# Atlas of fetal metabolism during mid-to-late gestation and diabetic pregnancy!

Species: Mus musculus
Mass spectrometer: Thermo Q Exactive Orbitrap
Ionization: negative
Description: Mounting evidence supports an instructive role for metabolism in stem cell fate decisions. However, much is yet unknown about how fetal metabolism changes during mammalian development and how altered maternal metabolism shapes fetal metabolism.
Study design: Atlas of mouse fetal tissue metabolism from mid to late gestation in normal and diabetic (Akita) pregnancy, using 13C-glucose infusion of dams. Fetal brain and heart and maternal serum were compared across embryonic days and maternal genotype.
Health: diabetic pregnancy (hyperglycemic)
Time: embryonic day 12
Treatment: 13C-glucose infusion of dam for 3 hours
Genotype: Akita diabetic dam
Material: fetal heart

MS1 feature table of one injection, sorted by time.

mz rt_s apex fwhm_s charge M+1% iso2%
354.8769 1031 4.3e4 198 - - -
156.9067 1031 2.0e4 51 - - -
234.9313 1035 2.0e4 185 - - -
103.0132 1035 1.6e4 532 - - -
320.8891 1035 1.3e4 161 - - -
109.0391 1035 1.1e4 58 - - -
141.0540 1035 9.7e3 48 - - -
208.9522 1038 1.4e4 106 - - -
127.0132 1038 1.0e4 300 - - -
194.9508 1041 1.4e5 202 - - -
182.9359 1041 1.0e5 68 - - -
376.8587 1041 3.0e4 168 - - -
182.9948 1041 2.9e4 68 - - -
106.0394 1041 1.6e4 58 - - -
296.8992 1041 9.5e3 188 - - -
294.9102 1045 4.7e4 161 - - -
194.9628 1045 2.2e4 127 - - -
411.9562 1045 1.2e4 222 - - -
238.8894 1045 1.2e4 24 - - -
234.9435 1048 6.1e4 130 - - -
300.9031 1048 2.3e4 167 - - -
196.9397 1048 1.1e4 243 - - -
316.8918 1052 2.5e4 72 - - -
206.9360 1052 1.2e4 256 - - -
410.8225 1052 1.2e4 44 - - -
346.8432 1052 1.1e4 65 - - -
290.0280 1055 7.1e4 280 - - -
180.9566 1055 6.9e4 273 - - -
272.0175 1055 4.7e4 287 - - -
260.9225 1055 2.3e4 75 - - -
282.9024 1055 1.3e4 51 - - -
280.8719 1055 1.2e4 277 - - -
393.9547 1055 1.1e4 99 - - -
340.8952 1055 1.0e4 31 - - -
440.0049 1055 1.0e4 71 - - -
346.8754 1055 9.5e3 54 - - -
222.9135 1059 1.5e5 273 - - -
306.8959 1059 3.9e4 78 - - -
276.9001 1059 2.5e4 167 - - -
342.8713 1059 2.1e4 51 - - -
355.9993 1059 2.0e4 61 - - -
294.9224 1059 1.4e4 79 - - -
234.9558 1059 1.3e4 113 - - -
244.9459 1059 1.2e4 68 - - -
235.9033 1059 9.9e3 48 - - -
177.0906 1059 9.9e3 41 - - -
204.9117 1062 1.1e5 218 - - -
182.9956 1062 3.5e4 37 - - -
316.0433 1062 2.2e4 266 - - -
382.8637 1062 1.6e4 34 - - -
344.8513 1062 1.6e4 92 - - -
247.9106 1062 1.3e4 51 - - -
156.9504 1062 1.3e4 205 - - -
323.8724 1062 1.2e4 20 - - -
258.9465 1062 1.2e4 137 - - -
422.0073 1062 1.2e4 37 - - -
271.9067 1062 1.1e4 178 - - -
298.9390 1062 1.1e4 34 - - -
460.0041 1062 1.0e4 31 - - -
120.9948 1062 9.8e3 99 - - -
224.9143 1065 6.1e4 270 - - -
426.8530 1065 2.4e4 31 - - -
288.8938 1065 1.9e4 232 - - -
460.8404 1065 1.4e4 72 - - -
308.8809 1065 1.1e4 21 - - -
125.0591 1065 1.1e4 506 - - -
280.8810 1065 9.7e3 41 - - -
312.0098 1069 1.2e5 68 1 7 -
244.9045 1069 9.0e4 48 - - -
246.9286 1069 7.7e4 95 1 14 15
262.9066 1069 6.2e4 65 - - -
300.9153 1069 4.5e4 48 - - -
312.9005 1069 3.7e4 51 - - -
288.8854 1069 3.7e4 44 - - -
448.8346 1069 2.7e4 31 - - -
292.9072 1069 2.2e4 41 - - -
406.8791 1069 1.4e4 37 - - -
126.0544 1069 1.1e4 377 - - -
266.9280 1072 1.5e5 41 - - -
328.8775 1072 8.9e4 41 - - -
310.8762 1072 8.8e4 37 - - -
377.9812 1072 8.2e4 44 - - -
394.8486 1072 6.7e4 31 - - -
350.8685 1072 6.3e4 37 - - -
434.8408 1072 4.9e4 20 - - -
264.9071 1072 4.7e4 44 - - -
182.9787 1072 4.3e4 47 - - -
417.9736 1072 3.5e4 31 - - -
352.8923 1072 3.2e4 31 - - -
371.8683 1072 2.8e4 20 - - -
338.8831 1072 2.5e4 14 - - -
318.8866 1072 2.0e4 17 - - -
240.9487 1072 1.9e4 37 - - -
283.9052 1072 1.8e4 20 - - -
406.8668 1072 1.1e4 34 - - -
372.8915 1076 1.1e5 20 - - -
291.8940 1076 8.9e4 20 - - -
332.8995 1076 7.8e4 27 - - -
416.8400 1076 7.6e4 23 - - -
311.8898 1076 7.2e4 23 - - -
306.9203 1076 6.6e4 23 - - -
370.8709 1076 4.3e4 24 - - -
500.8111 1076 3.9e4 17 - - -
456.8322 1076 3.8e4 16 - - -
436.8424 1076 3.6e4 20 - - -
250.9193 1076 3.3e4 24 - - -
330.8791 1076 3.1e4 37 - - -
483.9446 1076 3.0e4 30 - - -
258.9080 1076 2.9e4 13 - - -
522.8031 1076 2.9e4 17 - - -
418.8644 1076 2.8e4 24 - - -
589.9085 1076 2.8e4 17 - - -
611.9530 1076 2.3e4 20 - - -
432.8563 1076 2.2e4 23 - - -
378.8717 1076 2.2e4 20 - - -
238.9118 1076 2.0e4 27 - - -
160.9477 1076 2.0e4 34 - - -
606.7758 1076 2.0e4 13 - - -
527.9703 1076 2.0e4 27 - - -
239.9281 1076 1.6e4 27 - - -
461.9630 1076 1.5e4 27 - - -
253.0792 1076 1.5e4 277 - - -
344.8753 1079 9.4e4 16 - - -
438.8631 1079 7.8e4 23 - - -
366.8835 1079 7.6e4 23 - - -
364.8712 1079 7.6e4 20 - - -
450.8395 1079 7.2e4 17 - - -
397.8573 1079 6.9e4 20 - - -
333.8966 1079 6.4e4 17 - - -
417.8532 1079 6.1e4 17 - - -
408.8530 1079 5.7e4 17 - - -
478.8552 1079 5.7e4 23 - - -
356.8833 1079 5.2e4 16 - - -
303.9009 1079 4.9e4 20 - - -
375.8671 1079 4.8e4 13 - - -
336.8870 1079 4.8e4 16 - - -
409.8649 1079 4.5e4 17 - - -
495.8340 1079 4.2e4 20 - - -
373.8830 1079 3.9e4 20 - - -
462.8467 1079 3.9e4 20 - - -
523.8167 1079 3.8e4 20 - - -
346.8865 1079 3.7e4 17 - - -
389.8681 1079 3.6e4 13 - - -
442.8501 1079 3.4e4 13 - - -
355.8707 1079 3.4e4 20 - - -
182.9455 1079 3.2e4 88 - - -
376.8633 1079 2.8e4 13 - - -
628.7673 1079 2.7e4 13 - - -
384.8739 1079 2.6e4 17 - - -
210.0789 1079 2.5e4 23 - - -
412.8841 1079 2.1e4 20 - - -
313.9009 1079 1.9e4 23 - - -
564.7877 1079 1.8e4 13 - - -
142.0856 1079 1.4e4 556 - - -
505.8316 1082 6.6e4 16 - - -
419.8645 1082 6.1e4 17 - - -
538.8175 1082 5.9e4 16 - - -
399.8683 1082 5.4e4 17 - - -
452.8500 1082 5.3e4 16 - - -
503.8210 1082 5.1e4 20 - - -
386.8789 1082 5.0e4 13 - - -
558.8136 1082 5.0e4 27 - - -
556.8032 1082 4.7e4 17 - - -
472.8470 1082 4.4e4 13 - - -
439.8605 1082 4.4e4 23 - - -
485.8359 1082 3.8e4 16 - - -
515.8282 1082 3.6e4 20 - - -
609.7865 1082 3.5e4 43 - - -
184.9511 1082 3.3e4 98 - - -
396.8589 1082 3.2e4 13 - - -
576.7988 1082 2.9e4 17 - - -
548.8142 1082 2.6e4 23 - - -
620.7801 1082 2.5e4 13 - - -
101.9792 1082 2.3e4 37 - - -
840.6937 1082 2.3e4 13 - - -
693.7592 1082 2.2e4 13 - - -
578.8103 1082 2.2e4 16 - - -
449.8419 1082 2.1e4 13 - - -
726.7439 1082 1.8e4 13 - - -
182.8965 1085 5.3e4 23 - - -
644.7818 1085 3.8e4 17 - - -
591.7993 1085 3.2e4 17 - - -
184.9531 1085 3.0e4 37 - - -
664.7772 1085 2.7e4 13 - - -
629.7810 1085 2.6e4 13 - - -
682.7646 1085 2.6e4 13 - - -
91.6365 1085 2.5e4 30 - - -
368.3817 1089 1.0e5 40 2 55 -
760.7481 1089 9.3e4 33 - - -
707.7656 1089 8.4e4 33 - - -
767.7444 1089 2.8e4 26 - - -
939.6974 1089 2.4e4 20 - - -
791.7351 1092 1.8e5 33 - - -
908.7021 1092 1.3e5 36 - - -
897.6997 1092 1.0e5 33 1 27 -
100.9797 1092 1.0e5 26 - - -
122.9600 1092 8.6e4 23 - - -
950.6832 1092 7.3e4 29 - - -
666.2768 1092 6.4e4 33 2 73 -
749.7570 1092 6.2e4 33 - - -
